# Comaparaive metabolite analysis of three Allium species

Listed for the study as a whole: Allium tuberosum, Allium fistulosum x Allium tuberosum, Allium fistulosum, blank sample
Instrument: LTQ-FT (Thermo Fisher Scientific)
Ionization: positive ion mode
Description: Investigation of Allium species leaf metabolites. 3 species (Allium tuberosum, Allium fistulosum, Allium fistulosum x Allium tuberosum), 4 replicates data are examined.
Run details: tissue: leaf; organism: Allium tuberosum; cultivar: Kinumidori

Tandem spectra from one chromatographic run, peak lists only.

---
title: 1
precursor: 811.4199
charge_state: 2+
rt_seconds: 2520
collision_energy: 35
mz_array: [736.592,680.084,737.498,788.081,1164.613,666.105,681.061,722.671,1221.615,1165.554,1065.522,1222.543,801.730,789.080,793.208,794.078,667.030,1066.502,1166.570,994.493,308.276,727.806]
intensity_array: [100,41,20,16,16,13,10,10,6,6,6,5,5,5,4,4,4,4,4,3,3,3]

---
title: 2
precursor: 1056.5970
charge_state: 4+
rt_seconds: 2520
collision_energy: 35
mz_array: [1272.057,918.858,1194.199,1978.017,579.358,919.587,1201.272,1300.890,1239.424,852.972,981.075,1250.506,1186.046,1215.308,910.993,1184.601,1238.768,1237.909,879.444,631.506,1185.280,1843.536]
intensity_array: [100,92,56,26,26,26,24,22,21,20,20,19,17,16,16,16,16,16,16,15,15,15]

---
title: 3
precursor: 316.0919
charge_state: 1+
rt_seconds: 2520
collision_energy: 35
mz_array: [261.086,273.136,274.836,287.942,298.062,207.126,275.839,235.290,270.199,208.094,177.048,308.724,287.211,239.141,283.288,213.220,260.223,136.168,206.162,262.217,279.134,281.250]
intensity_array: [100,79,61,54,50,41,39,28,26,23,22,22,21,20,19,19,16,15,13,13,12,9]

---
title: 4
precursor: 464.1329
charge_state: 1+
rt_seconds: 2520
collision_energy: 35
mz_array: [195.010,209.087,446.264,194.157,445.440,455.477,211.038,210.106,454.487,372.137,195.959,193.037,226.904,398.856,436.451,207.220,307.341,379.106,447.331,422.716,417.368,408.827]
intensity_array: [100,45,42,37,32,29,27,25,24,23,22,21,19,18,18,16,15,15,15,14,10,10]

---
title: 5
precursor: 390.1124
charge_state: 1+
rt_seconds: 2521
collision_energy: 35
mz_array: [308.048,348.796,375.960,381.211,165.195,164.166,344.215,361.060,347.204,321.674,358.353,318.146,375.009,271.269,374.190,340.756,223.250,334.115,362.989,293.239,251.266,377.728]
intensity_array: [100,68,61,57,48,47,39,34,33,32,31,27,24,23,20,20,19,19,18,17,17,16]

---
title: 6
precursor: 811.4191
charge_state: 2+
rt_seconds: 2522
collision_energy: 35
mz_array: [736.385,737.194,680.124,788.113,1164.556,666.102,722.651,1065.524,681.075,793.169,1165.536,1221.590,801.751,788.998,794.115,1066.484,1222.623,994.417,723.586,727.755,1166.589,308.276]
intensity_array: [100,89,76,30,28,24,20,14,14,13,13,9,8,7,7,7,6,6,5,5,5,4]

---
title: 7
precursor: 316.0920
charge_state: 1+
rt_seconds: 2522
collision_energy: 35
mz_array: [297.269,298.038,260.885,308.095,287.975,271.870,274.921,247.136,232.044,269.928,278.752,130.066,186.937,234.205,152.143,191.192,304.196,306.831,237.000,300.187,293.284,216.172]
intensity_array: [100,43,25,23,19,16,13,8,7,7,6,6,5,5,5,5,5,5,5,4,4,4]

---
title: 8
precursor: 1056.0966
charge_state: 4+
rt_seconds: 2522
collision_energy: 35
mz_array: [1272.161,1193.906,1260.088,918.468,1240.066,1195.771,1842.054,1097.376,697.021,1273.030,727.997,1003.554,1215.680,919.358,1579.985,1177.972,853.897,1274.396,905.117,853.163,1185.286,1344.404]
intensity_array: [100,34,25,22,19,19,18,16,16,16,16,16,15,13,13,13,13,13,13,12,12,11]

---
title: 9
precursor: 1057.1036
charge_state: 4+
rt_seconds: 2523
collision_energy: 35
mz_array: [1272.416,1239.346,1194.658,919.058,409.261,918.455,853.688,1215.632,1259.917,1300.796,1301.469,1185.267,1344.539,1228.537,919.800,854.529,1087.405,1978.254,1979.886,1193.765,508.187,905.253]
intensity_array: [100,35,24,22,22,19,15,15,14,13,12,11,11,10,10,9,9,8,8,8,7,6]

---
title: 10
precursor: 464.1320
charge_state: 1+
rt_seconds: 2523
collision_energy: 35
mz_array: [194.939,208.843,446.389,383.214,440.782,196.183,210.040,193.929,267.077,427.494,448.235,378.117,211.029,339.141,402.185,389.704,395.243,250.061,400.460,428.483,456.062,226.967]
intensity_array: [100,85,60,52,41,35,35,32,31,26,26,21,20,18,17,17,17,17,16,15,14,12]

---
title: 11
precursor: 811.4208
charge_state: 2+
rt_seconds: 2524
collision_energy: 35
mz_array: [736.542,680.061,737.514,1164.590,788.542,722.578,1165.531,787.816,681.052,666.554,793.603,1065.479,665.738,1221.620,802.078,727.686,723.387,994.486,1222.646,1066.509,801.294,1166.567]
intensity_array: [100,48,19,16,15,10,10,10,9,8,8,8,7,7,6,5,5,4,4,3,3,3]

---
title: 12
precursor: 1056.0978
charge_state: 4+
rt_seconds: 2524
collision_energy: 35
mz_array: [1272.173,918.816,1259.928,1015.401,1185.708,1530.219,1236.092,1349.998,926.035,1239.096,1301.045,1087.099,788.685,854.378,1794.199,1415.996,1013.053,1177.578,844.389,1506.509,1038.813,387.133]
intensity_array: [100,48,36,32,29,27,27,27,25,24,24,24,19,18,18,18,18,17,16,16,16,16]

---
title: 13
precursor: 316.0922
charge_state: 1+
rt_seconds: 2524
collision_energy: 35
mz_array: [261.009,295.694,273.036,289.228,293.105,274.754,288.271,188.015,215.096,279.257,222.032,285.906,301.098,230.081,270.222,287.060,308.999,174.988,250.093,132.953,177.141,128.881]
intensity_array: [100,55,41,36,36,25,25,20,19,17,16,14,13,12,11,10,10,10,8,8,7,7]

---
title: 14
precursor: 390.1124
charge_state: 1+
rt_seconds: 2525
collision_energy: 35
mz_array: [308.022,372.301,165.186,164.167,344.196,321.856,334.227,371.217,302.088,354.031,381.226,294.196,373.409,361.318,374.336,261.318,346.933,312.250,375.371,359.850,292.105,326.796]
intensity_array: [100,93,44,36,33,29,25,22,20,19,17,14,14,14,13,11,11,11,10,10,10,10]

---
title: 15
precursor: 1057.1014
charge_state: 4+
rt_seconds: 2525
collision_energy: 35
mz_array: [1272.359,919.182,1239.332,1301.302,1194.393,853.281,854.324,409.304,1259.844,918.362,508.412,1507.353,1195.321,1073.519,1087.185,1211.799,1464.649,1176.515,1193.409,1215.763,1879.798,964.617]
intensity_array: [100,36,31,30,29,20,18,17,16,15,11,10,10,9,8,8,8,7,7,7,7,7]

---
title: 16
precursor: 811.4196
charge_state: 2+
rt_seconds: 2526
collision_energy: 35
mz_array: [736.589,680.066,737.623,788.104,1164.577,722.582,1165.546,793.609,665.824,680.956,1221.542,1065.562,666.574,1222.510,788.999,801.651,994.509,456.206,1166.613,1066.511,728.195,792.779]
intensity_array: [100,55,23,18,17,16,11,10,9,9,7,7,7,4,4,4,3,3,3,3,3,3]

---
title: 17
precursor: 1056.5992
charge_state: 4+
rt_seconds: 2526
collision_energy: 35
mz_array: [1271.995,918.938,1301.448,1193.658,1978.091,1237.093,1086.361,409.383,1323.234,853.192,1156.795,1238.650,1879.382,1350.251,1706.071,726.635,1005.918,1259.900,862.395,1758.304,1324.893,579.680]
intensity_array: [100,89,81,69,40,36,35,32,26,26,20,18,18,17,16,15,15,15,14,14,14,14]

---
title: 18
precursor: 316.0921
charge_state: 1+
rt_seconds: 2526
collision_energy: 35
mz_array: [261.128,273.049,308.368,302.952,288.014,263.089,251.065,270.172,268.228,208.239,304.678,286.152,141.107,249.947,248.092,144.191,235.829,279.189,301.298,207.216,237.118,275.271]
intensity_array: [100,70,32,13,13,12,11,11,10,10,9,8,8,7,7,6,5,5,4,4,4,4]

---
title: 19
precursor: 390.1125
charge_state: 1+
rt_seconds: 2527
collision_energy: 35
mz_array: [308.089,164.215,344.309,376.021,366.926,362.136,322.102,360.233,349.264,374.313,331.125,137.177,370.990,354.402,316.756,329.846,178.230,386.825,374.992,373.150,332.772,305.151]
intensity_array: [100,74,48,41,34,31,28,26,25,25,24,23,23,21,20,19,19,18,18,17,15,15]

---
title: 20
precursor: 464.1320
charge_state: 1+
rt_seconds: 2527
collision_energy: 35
mz_array: [445.424,195.063,401.764,208.926,441.225,383.366,446.456,194.091,448.676,193.074,410.065,208.111,379.348,226.941,457.120,423.189,224.238,404.789,382.389,370.788,361.319,420.158]
intensity_array: [100,80,36,36,28,28,27,24,22,18,16,16,16,15,14,13,13,12,12,11,10,8]

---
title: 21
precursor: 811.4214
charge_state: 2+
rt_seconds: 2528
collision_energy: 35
mz_array: [737.012,736.308,680.117,788.180,1164.547,722.632,1165.548,681.050,665.942,801.726,1065.543,1221.566,1066.573,666.580,1222.557,793.263,994.583,727.755,793.887,788.994,723.511,1166.602]
intensity_array: [100,99,80,34,27,21,15,15,14,13,13,11,10,10,9,8,8,7,7,7,7,6]

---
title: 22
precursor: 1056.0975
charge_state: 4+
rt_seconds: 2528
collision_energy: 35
mz_array: [1271.968,1215.201,1193.847,1238.505,1587.454,730.872,1301.291,531.909,1977.860,1249.828,1033.081,1765.832,854.280,409.417,603.603,852.972,1324.526,886.298,918.548,910.308,1194.687,908.464]
intensity_array: [100,80,60,53,45,42,39,36,35,35,32,31,31,27,26,25,24,24,24,22,21,20]

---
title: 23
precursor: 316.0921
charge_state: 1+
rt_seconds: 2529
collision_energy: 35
mz_array: [307.791,260.804,255.279,273.092,288.022,286.200,308.838,243.830,256.114,301.149,283.296,250.246,274.182,151.849,287.056,191.113,280.332,95.094,162.825,232.077,269.883,251.279]
intensity_array: [100,98,65,61,57,43,42,34,33,32,31,28,28,28,25,24,20,18,18,15,13,13]

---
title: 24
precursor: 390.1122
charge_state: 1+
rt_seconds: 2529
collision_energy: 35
mz_array: [308.013,372.223,375.027,371.389,376.032,348.882,165.129,164.135,193.126,135.129,300.339,189.172,282.109,346.283,209.245,134.166,354.310,325.034,247.859,329.226,150.198,311.831]
intensity_array: [100,50,31,24,21,19,17,8,7,7,7,7,7,7,6,6,6,6,5,5,5,5]

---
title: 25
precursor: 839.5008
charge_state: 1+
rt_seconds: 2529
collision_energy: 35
mz_array: [613.452,821.363,595.414,810.836,811.624,521.411,539.576,559.399,803.419,611.421,729.442,503.314,558.764,747.341,337.270,335.313,785.405,743.309,557.499,767.313,741.462,577.548]
intensity_array: [100,17,14,10,5,4,4,3,3,2,2,2,2,2,2,1,1,1,1,1,1,1]

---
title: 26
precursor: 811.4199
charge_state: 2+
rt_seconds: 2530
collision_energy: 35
mz_array: [736.595,679.800,680.464,1164.502,788.096,737.560,666.026,722.665,1065.551,1165.517,1221.536,793.671,801.634,727.671,1222.545,1066.535,788.921,792.831,1166.579,994.428,667.110,308.221]
intensity_array: [100,25,24,17,16,15,12,11,9,8,7,6,6,5,4,4,4,3,3,3,3,3]

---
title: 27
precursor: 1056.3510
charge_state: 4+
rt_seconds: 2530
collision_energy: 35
mz_array: [1271.965,1193.522,1194.502,409.430,803.233,1239.492,918.549,1344.495,1075.601,854.174,1313.203,873.057,1415.465,1272.623,1265.596,579.503,1977.933,651.391,855.270,950.704,1251.142,588.266]
intensity_array: [100,51,36,34,26,25,24,22,21,20,19,14,14,13,13,13,13,13,12,12,12,11]

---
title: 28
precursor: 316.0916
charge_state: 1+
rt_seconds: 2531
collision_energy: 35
mz_array: [261.151,298.265,258.248,273.067,288.285,272.024,280.258,285.996,299.104,227.286,191.157,250.010,193.060,270.008,300.344,288.940,264.949,243.069,301.231,251.915,166.047,215.882]
intensity_array: [100,83,53,46,27,27,26,25,21,19,19,17,17,16,16,14,13,13,12,12,12,10]

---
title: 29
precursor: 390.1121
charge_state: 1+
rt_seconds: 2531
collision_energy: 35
mz_array: [372.331,307.957,371.383,375.012,165.205,322.118,354.334,297.031,296.370,137.107,376.196,218.825,335.109,383.188,366.328,351.229,138.143,264.816,210.120,166.144,385.785,318.313]
intensity_array: [100,71,52,44,43,35,22,17,16,16,14,13,13,12,12,11,9,9,8,8,7,7]

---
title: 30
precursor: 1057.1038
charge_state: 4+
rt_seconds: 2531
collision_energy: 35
mz_array: [1272.409,918.651,1239.387,919.494,1194.795,1193.964,409.292,853.526,1301.381,508.296,1271.776,1215.745,1979.832,1260.378,1259.438,1195.882,579.473,1257.437,1185.150,1228.991,854.573,789.307]
intensity_array: [100,49,43,31,27,26,23,16,16,15,11,11,11,11,9,9,8,7,7,7,6,6]
